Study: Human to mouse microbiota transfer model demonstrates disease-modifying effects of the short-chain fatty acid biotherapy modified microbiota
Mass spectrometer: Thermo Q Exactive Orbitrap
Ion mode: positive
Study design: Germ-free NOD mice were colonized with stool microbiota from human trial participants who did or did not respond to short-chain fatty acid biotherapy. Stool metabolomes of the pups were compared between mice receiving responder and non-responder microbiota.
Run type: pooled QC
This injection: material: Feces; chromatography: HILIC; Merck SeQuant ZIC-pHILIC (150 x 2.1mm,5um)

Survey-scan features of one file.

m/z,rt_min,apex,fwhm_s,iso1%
291.500,13.86,4.8e5,8,61
178.601,13.86,3.8e5,14,-
156.150,13.86,3.1e5,98,-
239.150,13.86,2.0e5,10,-
384.150,13.86,2.0e5,7,-
100.112,13.86,1.9e5,16,-
432.221,13.87,9.2e5,13,25
244.093,13.87,2.4e5,10,-
206.049,13.87,2.0e5,9,-
315.159,13.87,1.9e5,14,-
235.118,13.87,1.8e5,19,-
269.087,13.87,1.6e5,7,-
204.087,13.87,1.6e5,23,-
436.747,13.89,1.1e6,15,21
456.210,13.89,6.9e5,23,-
212.062,13.89,6.8e5,7,-
491.255,13.89,5.4e5,15,-
212.123,13.89,3.4e5,12,-
260.172,13.89,2.6e5,14,-
214.119,13.91,7.1e5,13,-
517.085,13.91,6.0e5,13,-
356.193,13.91,4.9e5,14,-
245.629,13.91,3.7e5,11,-
294.219,13.91,2.3e5,23,-
344.548,13.91,1.9e5,5,-
273.109,13.91,1.9e5,14,-
249.158,13.91,1.8e5,7,-
284.677,13.91,1.8e5,7,-
146.160,13.91,1.8e5,7,-
136.950,13.91,1.4e5,21,-
191.103,13.92,5.3e5,9,-
710.311,13.92,4.6e5,14,-
188.116,13.92,3.0e5,8,-
358.880,13.92,2.0e5,16,-
182.024,13.92,1.6e5,7,-
202.192,13.92,1.4e5,20,-
236.073,13.94,7.4e5,40,-
292.909,13.94,4.5e5,19,-
272.197,13.94,4.3e5,72,-
274.911,13.94,3.7e5,16,-
242.116,13.94,2.9e5,11,-
787.605,13.94,2.4e5,20,-
103.123,13.94,2.0e5,9,-
168.070,13.94,2.0e5,20,-
178.072,13.94,1.8e5,20,-
187.108,13.94,1.4e5,18,-
155.118,13.94,1.4e5,30,-
96.957,13.95,3.9e5,28,-
366.650,13.95,3.2e5,14,39
318.161,13.95,2.4e5,11,-
390.224,13.95,1.8e5,22,-
225.197,13.95,1.8e5,20,-
128.949,13.95,1.6e5,10,-
340.303,13.97,2.9e5,13,-
711.315,13.97,2.2e5,10,-
265.043,13.97,1.9e5,12,-
512.234,13.97,1.8e5,8,-
355.660,13.97,1.5e5,11,-
213.123,13.97,1.4e5,23,-
168.947,13.98,8.7e5,18,-
323.165,13.98,2.9e5,16,-
308.886,13.98,2.8e5,15,-
130.967,13.98,2.7e5,16,-
497.338,13.98,2.7e5,18,-
374.858,13.98,2.2e5,14,-
340.192,13.98,1.9e5,9,-
142.117,13.98,1.5e5,24,-
233.077,13.98,1.4e5,5,-
234.918,14.00,6.0e5,20,-
268.894,14.00,5.2e5,19,-
340.882,14.00,2.1e5,11,-
166.065,14.00,2.0e5,23,-
526.883,14.00,2.0e5,8,-
405.207,14.00,2.0e5,11,-
202.922,14.01,7.4e5,21,-
416.156,14.01,3.4e5,14,-
129.055,14.01,2.7e5,14,-
296.919,14.01,2.4e5,17,-
256.138,14.01,1.7e5,25,-
100.112,14.01,1.5e5,8,-
326.183,14.03,1.1e6,17,-
162.930,14.03,7.2e5,22,-
281.096,14.03,7.2e5,10,17
257.054,14.03,3.7e5,13,-
361.088,14.03,3.2e5,12,-
413.289,14.03,2.8e5,16,46
264.100,14.03,1.9e5,7,-
165.069,14.03,1.9e5,25,-
220.101,14.03,1.8e5,17,-
445.165,14.03,1.8e5,14,-
86.097,14.03,1.7e5,21,-
480.163,14.03,1.6e5,8,-
172.097,14.03,1.5e5,23,-
302.074,14.03,1.4e5,7,-
269.075,14.05,7.0e5,17,-
163.595,14.05,6.9e5,13,-
258.139,14.05,3.9e5,10,-
104.107,14.05,3.4e5,14,-
258.073,14.05,2.3e5,7,-
229.083,14.05,1.7e5,15,-
224.176,14.05,1.5e5,28,-
183.087,14.06,9.8e5,17,-
495.103,14.06,9.1e5,15,-
284.107,14.06,7.1e5,13,-
219.134,14.06,6.6e5,16,-
296.067,14.06,4.9e5,11,-
184.074,14.06,4.4e5,16,-
226.937,14.06,4.1e5,19,-
147.066,14.06,2.7e5,6,-
125.000,14.06,2.5e5,14,-
318.901,14.06,2.2e5,16,-
283.111,14.06,1.8e5,13,-
207.073,14.06,1.7e5,14,-
112.047,14.06,1.6e5,8,-
186.945,14.08,6.2e5,20,-
221.043,14.08,5.8e5,17,-
347.193,14.08,4.9e5,15,27
200.114,14.08,3.4e5,12,-
384.067,14.08,2.7e5,9,-
327.186,14.08,1.8e5,15,-
352.253,14.08,1.7e5,21,-
103.956,14.08,1.7e5,24,-
252.916,14.08,1.4e5,8,-
411.135,14.09,2.6e5,18,-
261.145,14.09,2.4e5,11,-
226.905,14.09,2.1e5,8,-
439.194,14.09,1.6e5,12,-
340.328,14.09,1.6e5,6,-
317.194,14.09,1.5e5,9,-
364.082,14.09,1.4e5,8,-
248.097,14.11,4.5e5,14,-
165.076,14.11,2.8e5,14,-
268.562,14.11,1.7e5,10,-
292.652,14.11,1.7e5,15,-
186.913,14.11,1.6e5,8,-
453.278,14.11,1.5e5,9,-
94.045,14.12,3.1e5,5,-
484.289,14.12,2.5e5,20,-
151.097,14.12,1.9e5,10,-
336.088,14.12,1.4e5,8,-
251.124,14.14,6.6e5,12,-
186.076,14.14,2.0e5,22,-
462.350,14.14,1.6e5,17,-
336.610,14.14,1.4e5,15,-
128.949,14.14,1.4e5,6,-
242.648,14.16,6.4e5,11,-
340.217,14.16,2.6e5,6,-
687.083,14.16,2.3e5,14,-
258.066,14.16,1.6e5,8,-
234.134,14.16,1.5e5,9,-
170.058,14.17,1.1e6,24,-
299.086,14.17,3.7e5,11,-
242.064,14.17,2.7e5,12,-
286.860,14.17,2.0e5,8,-
266.124,14.17,1.7e5,21,-
292.877,14.17,1.6e5,11,-
204.911,14.20,1.9e5,12,-
127.123,14.20,1.4e5,19,-
333.054,14.22,1.4e6,14,30
307.151,14.22,1.6e5,18,-
138.907,14.23,2.4e5,19,-
212.129,14.25,4.2e5,18,-
212.113,14.25,3.1e5,9,-
430.194,14.25,2.5e5,16,-
209.166,14.25,2.1e5,33,-
100.112,14.25,1.8e5,7,-
198.863,14.25,1.7e5,8,-
177.055,14.25,1.7e5,25,-
221.086,14.26,1.6e5,11,-
240.143,14.26,1.6e5,14,-
155.950,14.26,1.5e5,12,-
342.142,14.26,1.5e5,11,-
212.062,14.28,6.0e5,12,-
212.136,14.28,3.4e5,11,-
383.204,14.28,3.2e5,11,-
196.866,14.28,1.6e5,11,-
349.767,14.30,2.7e5,10,-
256.821,14.30,1.8e5,7,-
274.152,14.30,1.8e5,10,-
304.114,14.31,6.6e5,12,-
497.200,14.31,5.6e5,13,26
377.203,14.31,3.0e5,12,-
491.952,14.31,1.8e5,6,-
549.911,14.31,1.4e5,6,-
133.062,14.33,7.3e5,17,-
192.106,14.33,6.6e5,14,23
212.068,14.33,2.8e5,8,-
177.603,14.33,2.3e5,14,-
171.077,14.33,1.9e5,7,-
229.181,14.33,1.7e5,6,-
679.452,14.33,1.6e5,11,-
180.102,14.33,1.5e5,6,-
174.088,14.34,1.1e6,16,-
192.079,14.34,3.8e5,14,-
410.002,14.34,2.7e5,13,-
489.955,14.34,2.0e5,11,-
308.128,14.36,1.1e6,13,-
308.062,14.36,8.0e5,13,-
383.151,14.36,7.9e5,16,39
431.996,14.36,4.9e5,18,-
